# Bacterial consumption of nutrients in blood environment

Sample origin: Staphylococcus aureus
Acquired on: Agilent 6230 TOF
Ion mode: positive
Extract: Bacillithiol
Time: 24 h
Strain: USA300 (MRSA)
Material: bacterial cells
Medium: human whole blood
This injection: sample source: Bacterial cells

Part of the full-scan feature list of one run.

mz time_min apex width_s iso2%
183.085 1.76 2.4e4 16 -
462.219 1.76 1.7e4 12 -
448.260 1.76 1.5e4 7 -
736.539 1.76 1.5e4 12 -
482.405 1.76 1.4e4 7 -
526.434 1.76 1.3e4 6 -
361.147 1.76 1.3e4 10 -
279.214 1.76 1.2e4 18 -
426.216 1.76 1.0e4 7 -
397.227 1.76 1.0e4 13 -
563.279 1.76 1.0e4 7 -
380.340 1.76 9.2e3 10 -
256.175 1.76 9.2e3 4 -
244.193 1.76 8.3e3 5 -
453.217 1.76 7.8e3 7 -
646.610 1.77 2.4e4 21 -
565.572 1.77 2.2e4 13 -
363.310 1.77 1.3e4 10 -
239.146 1.77 1.1e4 11 -
570.456 1.77 9.9e3 11 -
722.508 1.77 9.8e3 8 -
738.520 1.79 1.6e4 14 -
385.338 1.79 1.1e4 25 -
772.533 1.79 8.7e3 9 -
541.239 1.79 8.2e3 19 -
411.176 1.81 3.7e4 5 -
391.284 1.81 2.5e4 5 -
399.244 1.81 1.8e4 6 -
482.399 1.81 1.3e4 8 -
363.303 1.81 1.2e4 8 -
459.319 1.81 1.2e4 18 -
285.083 1.82 5.3e4 9 -
460.332 1.82 3.7e4 11 -
377.325 1.82 3.2e4 8 -
349.139 1.82 2.9e4 11 -
520.341 1.82 2.6e4 11 -
762.504 1.82 2.0e4 6 -
427.184 1.82 1.6e4 8 -
447.343 1.82 1.6e4 19 -
461.330 1.82 1.3e4 15 -
